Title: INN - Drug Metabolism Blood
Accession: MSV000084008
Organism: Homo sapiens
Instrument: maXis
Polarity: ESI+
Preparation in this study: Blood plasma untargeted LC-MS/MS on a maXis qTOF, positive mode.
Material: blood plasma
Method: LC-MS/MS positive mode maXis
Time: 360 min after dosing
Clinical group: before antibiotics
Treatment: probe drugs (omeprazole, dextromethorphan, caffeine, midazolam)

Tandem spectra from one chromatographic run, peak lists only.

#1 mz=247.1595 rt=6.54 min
strong (>30%): 124.0863
medium (5-30%): 148.0851 189.1203 82.9480 125.0906 206.1446 110.0578 165.1142 80.9478 107.9640
weak (<5%): 223.8596

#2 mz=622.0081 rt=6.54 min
strong (>30%): 540.0069
medium (5-30%): 455.9901 269.9370 475.9883 228.9087 190.8981 541.0087 585.4330 226.9833 393.9650 411.9774 329.9693 558.3804 558.0121

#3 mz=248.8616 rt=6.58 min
strong (>30%): 124.0872
medium (5-30%): 80.9499 247.1661 166.1183 82.9434 247.1234 206.1425 120.9662

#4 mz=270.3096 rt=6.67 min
strong (>30%): 190.0069 268.2817 162.9048 254.2481 161.9682 139.1122

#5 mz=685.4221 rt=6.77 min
strong (>30%): 391.8012 683.4652 175.1369 539.7997 216.9242 521.0095 344.9952 342.7681 573.0198 683.5668 349.1822 402.7231 345.9659 379.3284

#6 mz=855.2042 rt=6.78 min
strong (>30%): 855.2034 371.0970 355.0684
medium (5-30%): 447.1223 372.1075 356.0683 300.0640 373.0983 357.0674 190.9011 225.0571 358.0711 285.0086 374.0977

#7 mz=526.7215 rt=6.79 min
strong (>30%): 190.9018
medium (5-30%): 191.9044 524.6117 188.9188 368.7669 171.0153 524.3488 523.6077 107.9681 309.2845 340.7779 189.0175 192.8995 133.9784

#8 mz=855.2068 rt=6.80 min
strong (>30%): 855.2073
medium (5-30%): 372.1058 371.1003 355.0754 373.1054 357.0741 431.0926 190.9033 356.0765 299.0760 430.0844 374.1026 223.0619 446.1201

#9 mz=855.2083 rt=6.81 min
strong (>30%): 855.2029
medium (5-30%): 371.1063 356.0693 373.1025 355.0689 372.1013 447.1356 357.0676 374.1018 446.1224 384.9512 445.1230 196.8615 80.9474

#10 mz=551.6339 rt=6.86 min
strong (>30%): 551.6322
medium (5-30%): 148.9374 216.9232 191.9063 197.9368 190.9094 209.0807 242.8459 196.8744 250.0318 373.2274 298.3457 329.9285 372.9736

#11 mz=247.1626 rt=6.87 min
strong (>30%): 124.0869
medium (5-30%): 148.0882 80.9482 125.0894 206.1421 247.1623
weak (<5%): 213.0068 107.9684 205.9989 165.1130 230.1510

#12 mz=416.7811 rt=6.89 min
strong (>30%): 80.9474
medium (5-30%): 190.9147 119.0837 90.9760 249.8666 371.8156 165.9317 191.1086 231.0240 247.0200 323.9098 184.8848 82.9435 359.2331

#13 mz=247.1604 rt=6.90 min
strong (>30%): 124.0873
medium (5-30%): 165.1176 80.9503 231.1422
weak (<5%): 125.0912 207.1535 148.0856 171.1105 206.1398 217.8877 206.8983 190.1189 118.9684 124.0650

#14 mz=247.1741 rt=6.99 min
strong (>30%): 124.0869
medium (5-30%): 165.1113 125.0905 189.1145 206.1419 179.0988 80.9484 80.9393 207.1448
weak (<5%): 83.0639 163.9730 236.9015

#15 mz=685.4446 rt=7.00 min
strong (>30%): 682.4933 190.9009 319.1907 613.0192 642.2175 356.0009 360.8413 204.9155 526.4225 520.2684 156.0054 353.9285 213.0062 286.9164

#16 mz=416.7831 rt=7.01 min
strong (>30%): 80.9486
medium (5-30%): 190.9007 208.9119 414.2714 391.9727 414.2307 184.9751 82.9442 282.8188 119.0848 244.8140 314.7690
weak (<5%): 215.0102

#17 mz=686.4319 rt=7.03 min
strong (>30%): 190.9020 154.0642 683.4354 582.3986 216.9243 401.0390 284.8183 206.8916 286.8351 647.5318 129.9874 683.5728 616.3346 210.0887

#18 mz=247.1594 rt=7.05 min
strong (>30%): 124.0864
medium (5-30%): 189.1132 125.0892 83.0593 206.1460

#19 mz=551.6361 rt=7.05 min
strong (>30%): 551.6331 298.3506
medium (5-30%): 80.9508 190.9085 273.1237 213.0096 250.9504 203.0561 438.9845 216.0585 266.8329 323.2791 250.9083 356.8296

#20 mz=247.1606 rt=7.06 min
strong (>30%): 124.0877
medium (5-30%): 165.1133 80.9452 247.1620 124.0572 148.0868 125.0823 82.9443 177.0004 240.8755 117.9581 129.9405 206.1409 128.9642

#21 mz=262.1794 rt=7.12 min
strong (>30%): 244.9045 166.0954 96.9244 164.1077 189.1018

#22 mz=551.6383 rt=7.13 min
strong (>30%): 551.6340
medium (5-30%): 80.9488 107.9727 296.8616 488.5059 217.0481 549.7508 132.9925 200.8890 281.1719 298.3413 549.3076 328.8540 438.8714

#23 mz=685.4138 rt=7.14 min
strong (>30%): 353.2710 80.9473 648.3558 99.0498 372.7545 295.0927 161.0206 252.8803 301.8781 400.7398 322.9229 569.3581 622.0209 258.8170

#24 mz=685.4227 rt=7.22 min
strong (>30%): 552.3528 247.1387 419.2285 189.9047 215.0275 540.6703 283.1761 547.6309 614.9892 348.8888 436.2676 515.2319 558.7275 613.5212

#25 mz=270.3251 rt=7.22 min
strong (>30%): 210.9809 189.1140 175.9859 118.9726 135.0009 241.9057

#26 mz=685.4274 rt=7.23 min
strong (>30%): 685.4302
medium (5-30%): 190.9002 402.7291 530.6716 683.3348 208.9129 397.1933 451.8193 382.8889 532.7293 569.3896
weak (<5%): 256.9805 342.8636 309.1302

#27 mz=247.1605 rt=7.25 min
strong (>30%): 124.0876
medium (5-30%): 80.9481 125.0915 148.0861 222.8652 107.9695
weak (<5%): 165.1103 206.1426 151.9624 189.1143 194.8788 234.8516 124.0090 230.1392

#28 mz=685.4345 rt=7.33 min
strong (>30%): 685.4444
medium (5-30%): 216.9204 351.8004 184.8870 107.9658 256.9099 560.0362 206.8937 287.9999 353.9572 566.6448 357.8522 234.0416 341.9502

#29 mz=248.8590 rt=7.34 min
strong (>30%): 124.0872
medium (5-30%): 90.9775 80.9485 125.0904 82.9448 150.1003 232.1476 107.9681 189.1117 230.1435 206.9313 166.1190 247.1714 148.0892

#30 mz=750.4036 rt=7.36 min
strong (>30%): 709.3781 710.3760 712.3807
medium (5-30%): 695.3380 711.3786 216.9217 219.0921 693.3373 412.8261 694.3444 416.7659 369.7846 414.7834 713.3792
